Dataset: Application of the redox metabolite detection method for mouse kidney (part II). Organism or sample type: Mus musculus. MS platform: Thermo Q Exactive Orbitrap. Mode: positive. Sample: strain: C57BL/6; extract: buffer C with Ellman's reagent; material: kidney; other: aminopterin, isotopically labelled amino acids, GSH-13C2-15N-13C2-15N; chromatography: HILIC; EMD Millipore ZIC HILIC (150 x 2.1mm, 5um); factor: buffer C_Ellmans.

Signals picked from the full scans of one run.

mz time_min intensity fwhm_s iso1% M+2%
334.186 7.57 5.0e5 15 17 -
307.065 7.57 4.5e5 19 - -
379.121 7.57 1.2e5 19 - -
385.118 7.57 1.1e5 15 - -
279.031 7.57 8.4e4 18 - -
191.105 7.60 1.5e5 19 - -
126.091 7.60 1.2e5 18 - -
258.133 7.60 8.5e4 16 - -
302.160 7.62 3.1e5 19 - -
210.089 7.62 1.7e5 15 - -
587.315 7.62 1.1e5 19 - -
261.121 7.62 7.4e4 7 - -
317.150 7.62 7.2e4 85 - -
166.107 7.62 7.0e4 13 - -
212.165 7.62 6.6e4 15 - -
419.991 7.65 7.3e5 22 - -
214.118 7.65 6.4e5 24 - -
260.160 7.65 6.1e5 16 13 -
218.113 7.65 5.6e5 19 - -
291.118 7.65 4.4e5 13 15 -
213.123 7.65 3.1e5 25 - -
262.122 7.65 3.1e5 21 - -
420.198 7.65 2.9e5 24 - -
557.103 7.65 2.8e5 12 - -
402.169 7.65 2.6e5 15 - -
241.116 7.65 1.9e5 18 - -
424.151 7.65 1.4e5 10 - -
422.088 7.65 1.4e5 12 - -
403.172 7.65 1.3e5 15 - -
144.079 7.65 1.1e5 13 - -
231.099 7.65 1.0e5 48 - -
341.182 7.65 9.0e4 24 - -
314.171 7.65 8.4e4 13 - -
317.171 7.65 7.8e4 7 - -
366.176 7.65 7.6e4 7 - -
633.015 7.65 7.1e4 13 - -
127.075 7.65 7.1e4 82 - -
347.229 7.65 7.0e4 9 - -
331.161 7.67 1.9e5 12 - -
412.182 7.67 1.5e5 7 - -
240.096 7.67 1.4e5 19 - -
171.076 7.67 1.2e5 12 - -
150.076 7.67 8.8e4 21 - -
137.060 7.67 7.7e4 16 - -
189.087 7.70 6.3e5 16 - -
314.182 7.70 6.0e5 16 - -
144.065 7.70 5.5e5 9 - -
151.112 7.70 1.2e5 92 - -
318.155 7.70 1.1e5 12 - -
126.055 7.70 6.5e4 16 - -
190.107 7.72 7.3e5 158 - -
276.144 7.72 4.1e5 15 - -
230.102 7.72 2.3e5 13 - -
376.154 7.72 1.4e5 9 - -
251.000 7.72 1.2e5 74 - -
149.018 7.72 1.0e5 15 - -
290.170 7.72 7.7e4 7 - -
230.006 7.72 7.4e4 13 - -
115.086 7.72 6.7e4 7 - -
421.085 7.75 7.9e5 22 - -
231.170 7.75 2.1e5 16 - -
243.145 7.75 2.0e5 16 - -
246.108 7.75 1.9e5 15 - -
235.129 7.75 1.8e5 12 - -
414.985 7.75 1.5e5 15 - -
230.122 7.75 9.7e4 15 - -
334.161 7.75 9.6e4 7 - -
128.071 7.75 9.3e4 15 - -
270.106 7.75 6.4e4 9 - -
122.081 7.77 3.5e5 16 - -
209.003 7.77 2.7e5 12 - -
343.198 7.77 2.4e5 12 - -
214.091 7.77 2.3e5 80 - -
816.990 7.77 1.5e5 13 - -
435.965 7.77 1.5e5 13 - -
530.275 7.77 1.4e5 13 - -
301.083 7.77 1.3e5 10 - -
401.009 7.77 1.1e5 12 - -
260.053 7.77 1.1e5 12 - -
796.011 7.77 1.0e5 12 - -
119.086 7.80 6.6e5 80 - -
132.102 7.80 5.9e5 24 - -
242.114 7.80 3.3e5 16 - -
136.022 7.80 2.3e5 104 - -
262.128 7.80 2.1e5 22 - -
441.972 7.80 1.6e5 19 - -
697.210 7.80 1.5e5 7 - -
85.028 7.80 1.3e5 9 - -
202.071 7.80 1.1e5 16 - -
260.074 7.82 6.5e5 18 - -
242.065 7.82 4.1e5 12 - -
376.052 7.82 2.1e5 18 - -
393.094 7.82 1.9e5 4 - -
143.107 7.82 1.5e5 12 - -
162.096 7.84 7.2e5 12 - -
751.046 7.84 6.2e5 22 - -
203.066 7.84 3.7e5 15 - -
795.009 7.84 3.0e5 16 - -
238.092 7.84 3.0e5 23 - -
220.081 7.87 7.0e5 21 - -
